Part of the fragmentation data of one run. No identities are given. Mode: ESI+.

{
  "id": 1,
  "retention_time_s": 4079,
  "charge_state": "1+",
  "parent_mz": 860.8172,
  "mass": [184.073,185.077,262.252,264.269,860.813],
  "relInt": [9999,1217,418,2405,776]
}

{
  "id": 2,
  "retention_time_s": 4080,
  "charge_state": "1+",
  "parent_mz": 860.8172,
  "mass": [184.040,185.060,262.251,264.267,526.554,528.685,547.554,552.652,554.598,561.535,575.557,577.747,578.595,580.617,603.644,604.688,606.774,675.720,719.768,773.694,784.237,784.956,800.702,801.702,802.944,825.903,842.862,843.806],
  "relInt": [3353,563,727,3098,2614,1259,549,1458,1790,559,1279,901,4378,1775,675,1031,553,3216,858,570,1292,8159,889,621,5484,804,9999,3004]
}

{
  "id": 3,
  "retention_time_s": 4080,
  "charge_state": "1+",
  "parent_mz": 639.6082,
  "mass": [145.061,158.072,173.046,201.070,203.065,219.134,243.115,382.452,522.717,593.683,603.748,620.914,621.728,622.681],
  "relInt": [536,544,3044,9999,461,1161,892,535,1453,541,543,1007,6833,1227]
}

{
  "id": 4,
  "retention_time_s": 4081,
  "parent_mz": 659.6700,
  "mass": [169.090,211.184,225.244,267.309,281.331,309.349,337.389,351.340,389.431,407.429,421.492,435.456,449.523,477.536,505.589,519.698,533.746,548.656,561.569,575.690,585.668,589.642,601.710,603.746,613.833,623.784,641.771,642.802],
  "relInt": [414,488,406,809,814,746,1190,1171,370,1299,572,997,861,1224,547,336,674,627,731,712,584,712,654,494,355,568,9999,1067]
}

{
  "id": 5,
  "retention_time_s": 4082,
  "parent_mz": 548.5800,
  "mass": [264.272,282.302,292.317,298.324,376.434,380.452,394.420,406.423,422.502,436.418,450.545,475.557,492.573,506.618,520.788,529.675,530.622,531.640],
  "relInt": [1248,787,700,4803,1489,665,1259,3030,1670,2974,3389,940,3192,1142,554,1160,9999,3051]
}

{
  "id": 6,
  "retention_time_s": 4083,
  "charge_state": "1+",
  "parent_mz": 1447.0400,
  "mass": [389.857,456.850,481.742,578.086,594.119,598.066,605.587,654.185,714.623,731.581,748.941,756.597,806.684,815.636,827.598,853.558,872.671,874.890,888.798,994.210,1057.709,1087.139,1265.042,1326.476,1397.768,1428.245,1429.062,1443.520],
  "relInt": [1763,3681,1781,2314,1703,1999,2070,1942,3449,1670,3767,2190,1883,4340,3872,4887,9999,1719,1737,2201,2496,3532,3567,2629,4523,5224,3174,8656]
}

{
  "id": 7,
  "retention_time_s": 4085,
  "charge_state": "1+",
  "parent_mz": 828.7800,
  "mass": [184.031,392.430,522.590,546.601,548.667,559.660,564.646,572.582,643.743,687.842,793.082,810.849,811.859],
  "relInt": [5732,357,5576,1643,1009,468,524,454,1021,2729,398,9999,1133]
}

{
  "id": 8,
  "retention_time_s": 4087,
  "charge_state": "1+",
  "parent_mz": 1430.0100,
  "mass": [294.277,557.760,577.709,578.622,579.716,585.377,659.789,701.771,756.578,789.659,814.724,826.852,834.783,845.790,851.569,852.655,853.707,867.701,935.907,950.983,1015.803,1107.104,1117.275,1123.048,1229.531,1242.192,1412.511,1430.003],
  "relInt": [713,609,3718,1291,2307,611,614,616,641,868,657,1662,684,548,6044,9999,5268,1177,1020,1117,615,970,666,731,1300,892,3608,6869]
}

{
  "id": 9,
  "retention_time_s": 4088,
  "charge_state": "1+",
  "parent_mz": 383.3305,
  "mass": [127.125,201.189,215.204,255.242,297.316,301.275,323.299,327.146,365.400,366.345],
  "relInt": [406,443,457,353,539,344,386,653,9999,441]
}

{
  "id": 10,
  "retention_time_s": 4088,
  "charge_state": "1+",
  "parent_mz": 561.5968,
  "mass": [123.073,137.134,151.154,165.205,179.107,193.117,207.241,249.281,253.306,267.304,281.311,295.317,306.379,307.314,309.353,337.383,351.390,365.400,393.477,407.454,435.517,463.507,487.657,491.561,505.671,525.667,543.628,544.581],
  "relInt": [822,567,825,723,561,599,545,466,430,437,454,648,1192,421,777,969,1014,982,1157,1148,1460,1447,367,955,1319,442,9999,582]
}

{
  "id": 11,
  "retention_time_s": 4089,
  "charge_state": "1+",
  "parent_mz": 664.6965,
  "mass": [552.396,607.584,608.475,609.274,611.796,629.706,646.714,647.695],
  "relInt": [1344,1671,9999,361,583,4677,2950,1820]
}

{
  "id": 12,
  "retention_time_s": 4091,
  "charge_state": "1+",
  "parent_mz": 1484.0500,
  "mass": [518.461,603.752,604.677,605.659,606.649,837.797,861.646,877.527,878.618,879.639,880.809,881.765,891.363,893.575,895.548,897.860,908.960,909.715,921.773,1201.086,1202.046,1385.701,1390.622,1438.207,1448.504,1454.936,1465.197,1466.428],
  "relInt": [848,1117,4067,2353,898,925,1576,4289,6020,9999,7670,4716,889,1227,1177,1066,964,1080,1512,1058,2114,879,806,1255,1658,1038,2291,6669]
}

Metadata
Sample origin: Homo sapiens
Acquired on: LTQ Orbitrap Velos
Extract: MPLEx chloroform/methanol, lipid phase
Material: primary human airway epithelial cells
Method: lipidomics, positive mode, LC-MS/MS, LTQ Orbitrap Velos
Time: 36 h
Treatment: mock infection
Study: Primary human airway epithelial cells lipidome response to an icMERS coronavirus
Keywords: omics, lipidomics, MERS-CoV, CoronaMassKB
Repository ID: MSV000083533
